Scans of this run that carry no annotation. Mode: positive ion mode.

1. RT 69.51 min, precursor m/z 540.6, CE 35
[326.8   31; 522.8   59; 534.6   999; 535.4   34; 540.9   27]

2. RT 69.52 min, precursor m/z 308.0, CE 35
[261.8   346; 272.8   168; 289.9   250; 290.8   999]

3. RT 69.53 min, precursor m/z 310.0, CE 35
[96.9   297; 179.9   56; 243.9   261; 267.8   999; 268.7   379; 291.9   704; 292.7   333; 298.3   729]

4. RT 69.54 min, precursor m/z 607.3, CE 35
[606.9   999]

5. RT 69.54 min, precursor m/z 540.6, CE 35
[326.8   35; 522.7   61; 534.6   999; 536.0   30]

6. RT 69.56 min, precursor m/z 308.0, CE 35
[266.8   39; 280.8   92; 289.9   999; 299.3   318]

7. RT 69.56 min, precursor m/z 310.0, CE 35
[234.9   86; 238.8   177; 251.7   122; 267.8   496; 274.0   78; 291.8   999; 293.1   738; 307.1   244]

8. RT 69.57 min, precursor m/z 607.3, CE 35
[606.9   999]

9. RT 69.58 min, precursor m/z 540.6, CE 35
[326.7   21; 522.7   55; 534.6   999; 540.8   26]

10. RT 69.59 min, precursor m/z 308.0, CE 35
[289.3   999; 305.8   147]

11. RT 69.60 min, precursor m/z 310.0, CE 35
[139.8   200; 263.9   417; 268.3   148; 281.7   999; 289.0   178; 292.9   530]

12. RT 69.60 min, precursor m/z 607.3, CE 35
[606.8   999]

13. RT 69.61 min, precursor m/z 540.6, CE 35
[326.8   26; 522.8   55; 534.7   999; 540.9   27]

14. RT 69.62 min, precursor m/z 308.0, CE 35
[279.7   640; 287.1   999; 290.0   875]

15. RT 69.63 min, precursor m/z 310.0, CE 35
[274.0   81; 281.2   323; 289.3   664; 292.0   999; 292.7   145; 297.9   447]

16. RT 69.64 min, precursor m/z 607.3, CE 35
[606.9   999]

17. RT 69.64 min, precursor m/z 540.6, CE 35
[326.8   28; 522.6   52; 534.7   999; 536.3   21; 540.8   30]

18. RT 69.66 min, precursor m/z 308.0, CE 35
[221.8   68; 243.8   319; 279.7   733; 287.3   654; 289.8   999]

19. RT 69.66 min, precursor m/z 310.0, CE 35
[249.9   98; 251.9   247; 253.8   249; 267.7   443; 268.7   98; 279.2   391; 281.9   148; 291.9   999; 292.8   40]

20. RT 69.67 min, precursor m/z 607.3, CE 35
[606.9   999]

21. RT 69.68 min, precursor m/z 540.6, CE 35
[326.8   21; 522.7   53; 534.6   999]

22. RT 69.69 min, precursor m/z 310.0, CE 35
[283.0   510; 291.9   999]

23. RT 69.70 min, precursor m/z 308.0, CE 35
[235.8   636; 272.8   383; 288.2   999; 289.1   511; 289.7   785; 298.8   770]

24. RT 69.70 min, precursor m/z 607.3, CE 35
[606.8   999]

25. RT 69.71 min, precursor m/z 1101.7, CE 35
[371.6   21; 484.9   53; 485.8   135; 513.9   32; 599.0   28; 607.0   50; 608.0   36; 646.9   145; 648.0   224; 664.9   657; 665.8   999; 666.9   27; 746.0   24; 835.0   35; 860.1   47; 874.8   44; 891.2   30; 892.0   115; 892.9   282; 970.8   62; 989.1   33; 1043.3   98; 1044.0   558; 1074.3   41; 1083.5   33; 1084.1   488; 1085.2   36; 1101.9   125]

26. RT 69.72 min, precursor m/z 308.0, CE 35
[191.8   510; 263.7   273; 271.8   700; 279.9   442; 287.7   172; 290.3   999; 290.9   961; 297.7   458]

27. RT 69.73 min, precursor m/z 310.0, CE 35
[170.8   132; 197.8   464; 231.0   190; 267.8   371; 268.8   206; 291.8   999; 307.0   432]

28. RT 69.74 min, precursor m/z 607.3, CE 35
[606.9   999]

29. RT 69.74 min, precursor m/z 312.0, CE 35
[181.8   257; 194.2   240; 291.0   202; 293.7   706; 294.7   999]

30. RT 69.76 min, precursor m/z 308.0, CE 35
[290.2   834; 291.1   999]

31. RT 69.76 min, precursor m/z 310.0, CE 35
[267.8   596; 289.2   157; 292.0   999; 292.9   574]

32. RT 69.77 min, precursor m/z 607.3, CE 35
[606.9   999]

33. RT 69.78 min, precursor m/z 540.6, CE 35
[326.8   23; 522.9   55; 534.6   999; 540.9   20]

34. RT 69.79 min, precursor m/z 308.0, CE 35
[256.8   198; 266.7   379; 279.9   257; 289.0   999; 290.8   410; 304.8   119]

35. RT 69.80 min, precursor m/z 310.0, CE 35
[268.8   421; 281.9   168; 283.8   87; 291.7   999; 300.2   211; 307.0   133]

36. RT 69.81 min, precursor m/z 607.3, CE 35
[606.8   999]

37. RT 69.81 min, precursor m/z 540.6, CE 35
[326.7   29; 522.7   56; 534.6   999; 536.0   24; 540.9   36]

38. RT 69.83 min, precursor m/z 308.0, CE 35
[234.9   113; 239.7   605; 249.8   230; 279.7   999; 290.0   317; 292.2   379]

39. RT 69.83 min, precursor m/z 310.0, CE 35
[252.0   154; 288.8   241; 291.8   999; 293.2   103; 307.8   183]

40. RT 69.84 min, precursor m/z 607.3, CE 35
[606.9   999]

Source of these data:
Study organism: Solanum lycopersicum
Instrument: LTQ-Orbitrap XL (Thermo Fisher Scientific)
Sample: dev stage: stage 2 fruit; organism: Solanum lycopersicum; tissue: fruit
Dataset: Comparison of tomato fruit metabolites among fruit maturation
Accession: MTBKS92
